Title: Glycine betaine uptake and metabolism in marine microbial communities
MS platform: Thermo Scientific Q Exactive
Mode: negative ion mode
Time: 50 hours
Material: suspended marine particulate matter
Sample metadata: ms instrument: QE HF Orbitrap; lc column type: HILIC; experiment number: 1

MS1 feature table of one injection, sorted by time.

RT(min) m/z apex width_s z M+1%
9.69 148.863 1.9e5 20 - -
9.69 288.877 6.4e4 35 - -
9.70 169.008 9.5e4 9 - -
9.70 94.956 9.4e4 12 - -
9.72 60.869 4.5e5 7 - -
9.72 92.959 2.3e5 13 - -
9.72 216.099 9.3e4 10 - -
9.73 134.883 6.3e5 9 - -
9.73 260.936 1.4e5 4 - -
9.73 191.019 1.1e5 7 - -
9.73 74.961 1.1e5 6 - -
9.73 224.972 1.1e5 7 - -
9.73 150.886 1.1e5 6 - -
9.73 215.074 1.0e5 7 - -
9.73 110.035 8.9e4 11 - -
9.73 122.035 8.2e4 9 - -
9.73 152.995 8.1e4 6 - -
9.75 215.033 2.5e5 6 - -
9.75 159.905 2.2e5 5 - -
9.75 162.842 1.8e5 5 - -
9.75 208.934 1.7e5 6 - -
9.75 211.976 1.4e5 4 - -
9.75 289.070 1.2e5 7 - -
9.75 198.078 1.0e5 8 - -
9.75 211.964 9.6e4 5 - -
9.77 61.017 4.6e5 7 - -
9.77 164.839 2.4e5 5 - -
9.77 257.939 1.8e5 18 - -
9.77 293.176 1.3e5 7 - -
9.77 72.992 1.2e5 9 - -
9.78 167.836 6.1e5 6 - -
9.78 171.831 3.4e5 5 - -
9.78 91.021 3.2e5 131 - -
9.80 91.029 5.5e5 8 - -
9.80 131.035 4.8e5 8 - -
9.80 136.051 3.6e5 6 - -
9.80 124.051 1.6e5 9 - -
9.80 173.082 1.3e5 9 - -
9.80 111.055 1.2e5 7 - -
9.80 92.049 9.8e4 10 - -
9.80 97.040 9.2e4 9 - -
9.81 255.233 5.3e5 113 1 20
9.81 88.003 1.8e5 16 - -
9.83 346.872 1.7e5 39 - -
9.83 117.018 1.4e5 8 - -
9.83 87.019 1.2e5 9 - -
9.85 166.054 5.0e5 69 - -
9.85 95.979 1.2e5 9 - -
9.86 101.023 1.5e5 49 - -
9.89 159.067 2.7e5 14 - -
9.89 198.078 1.4e5 5 - -
9.91 253.093 4.3e5 11 - -
9.92 60.870 6.9e5 15 - -
9.92 123.901 4.5e5 32 - -
9.92 61.036 3.4e5 19 - -
9.92 116.933 1.3e5 40 - -
9.92 293.177 9.6e4 5 - -
9.95 103.998 1.6e5 25 - -
9.97 117.018 1.2e5 8 - -
10.00 227.971 1.9e5 22 - -
10.00 100.039 1.1e5 19 - -
10.01 65.013 6.8e5 5 - -
10.01 163.062 5.1e5 7 - -
10.01 122.035 4.0e5 9 - -
10.01 157.051 3.5e5 45 - -
10.01 189.077 2.4e5 15 - -
10.01 147.067 2.2e5 34 - -
10.01 99.019 2.1e5 36 - -
10.01 124.051 1.7e5 7 - -
10.01 89.023 1.4e5 15 - -
10.01 116.024 1.3e5 9 - -
10.01 96.008 1.2e5 8 - -
10.01 117.928 1.1e5 9 - -
10.01 137.940 9.9e4 5 - -
10.01 225.089 8.7e4 7 - -
10.03 143.107 2.5e5 61 - -
10.03 85.028 2.5e5 36 - -
10.03 136.032 1.8e5 12 - -
10.03 100.003 1.1e5 5 - -
10.04 87.044 4.0e5 160 - -
10.06 175.062 2.6e5 7 - -
10.06 146.071 1.6e5 7 - -
10.07 131.035 5.2e5 6 - -
10.07 121.051 4.5e5 19 - -
10.07 120.056 4.1e5 7 - -
10.07 171.067 4.0e5 4 - -
10.07 114.935 2.1e5 13 - -
10.07 162.066 1.9e5 15 - -
10.07 129.091 1.5e5 53 - -
10.09 121.028 4.2e5 50 - -
10.09 172.976 1.9e5 35 - -
10.09 203.092 1.6e5 13 - -
10.09 280.906 1.4e5 26 - -
10.11 129.018 6.1e5 12 - -
10.11 257.939 1.4e5 7 - -
10.12 61.017 6.5e5 7 - -
10.12 246.930 2.5e5 31 - -
10.12 60.978 2.4e5 53 - -
10.12 149.045 2.1e5 11 - -
10.12 238.949 1.8e5 29 - -
10.14 180.957 3.3e5 43 - -
10.14 227.967 2.0e5 33 - -
10.14 102.055 1.5e5 33 - -
10.14 78.918 1.4e5 29 - -
10.17 61.037 1.6e5 9 - -
10.18 162.959 1.5e5 23 - -
10.18 256.911 9.8e4 5 - -
10.20 123.055 3.4e5 33 - -
10.20 95.024 2.4e5 30 - -
10.20 107.024 2.3e5 9 - -
10.20 124.051 2.1e5 6 - -
10.20 144.056 1.5e5 8 - -
10.20 72.992 1.4e5 8 - -
10.20 293.176 1.2e5 11 - -
10.21 92.024 4.3e5 6 - -
10.21 148.051 4.1e5 7 - -
10.21 134.035 3.8e5 18 - -
10.21 122.035 2.7e5 20 - -
10.21 138.066 2.3e5 12 - -
10.21 65.997 2.1e5 6 - -
10.21 110.035 2.0e5 25 - -
10.21 108.019 1.6e5 16 - -
10.21 187.062 9.3e4 5 - -
10.23 80.916 1.6e5 62 - -
10.23 284.268 9.6e4 8 - -
10.24 167.057 1.3e5 12 - -
10.28 61.998 1.9e5 11 - -
10.31 210.059 1.4e5 33 - -
10.34 88.003 1.8e5 7 - -
10.35 157.012 1.1e5 13 - -
10.37 60.974 2.2e5 12 - -
10.37 267.025 1.8e5 11 - -
10.37 214.080 1.5e5 48 - -
10.37 112.985 1.4e5 18 - -
10.38 173.081 3.1e5 12 - -
10.38 267.013 1.4e5 9 - -
10.38 117.018 1.0e5 13 - -
10.38 173.046 9.1e4 11 - -
10.40 171.138 1.9e5 48 - -
10.40 117.928 8.5e4 12 - -
10.43 150.066 3.4e5 9 - -
10.43 114.935 2.4e5 133 - -
10.43 74.023 1.9e5 44 - -
10.43 72.008 1.6e5 10 - -
10.43 111.019 9.5e4 11 - -
10.45 227.965 1.6e5 17 - -
10.45 100.039 1.2e5 6 - -
10.46 198.078 1.9e5 11 - -
10.49 217.048 2.1e5 12 - -
10.55 61.017 2.7e5 8 - -
10.55 289.070 1.6e5 16 - -
10.55 210.059 1.3e5 50 - -
10.57 60.870 6.8e5 15 - -
10.57 61.005 2.8e5 15 - -
10.57 227.968 2.3e5 35 - -
10.57 275.075 1.8e5 9 - -
10.58 80.011 2.2e5 83 - -
10.58 214.080 1.4e5 19 - -
10.60 131.035 4.5e5 6 - -
10.60 130.040 4.0e5 12 - -
10.62 82.029 5.6e5 4 - -
10.62 148.051 5.0e5 4 - -
10.62 68.013 4.6e5 5 - -
10.62 120.056 4.0e5 16 - -
10.62 111.055 3.0e5 11 - -
10.62 159.067 3.0e5 6 - -
10.62 186.078 2.7e5 37 - -
10.62 114.019 1.9e5 62 - -
10.62 149.046 1.8e5 11 - -
10.63 125.899 1.6e5 29 - -
10.63 128.034 1.1e5 26 - -
10.65 79.956 2.2e5 17 - -
10.65 61.007 1.8e5 6 - -
10.65 164.035 1.5e5 30 - -
10.66 60.870 5.0e5 7 - -
10.66 205.159 1.8e5 84 - -
10.66 378.108 1.3e5 7 - -
10.66 115.003 9.2e4 9 - -
10.68 60.957 2.9e5 20 - -
10.68 271.004 2.4e5 7 - -
10.68 213.074 1.4e5 18 - -
10.71 173.957 1.8e5 11 - -
10.71 234.134 1.5e5 13 - -
10.71 348.870 1.2e5 7 - -
10.71 163.999 8.8e4 7 - -
10.73 60.967 6.5e5 7 - -
10.73 95.979 4.3e5 20 - -
10.73 189.077 2.6e5 26 - -
10.73 173.082 1.5e5 5 - -
10.74 92.024 4.1e5 6 - -
10.74 194.905 3.3e5 20 - -
10.74 150.066 3.2e5 9 - -
10.74 174.077 2.5e5 11 - -
10.74 93.008 1.4e5 10 - -
10.76 68.013 5.4e5 5 - -
10.76 65.013 5.0e5 6 - -
10.76 82.029 4.8e5 6 - -
10.76 136.051 4.5e5 7 - -
10.76 175.061 3.1e5 13 - -
10.76 124.051 2.1e5 22 - -
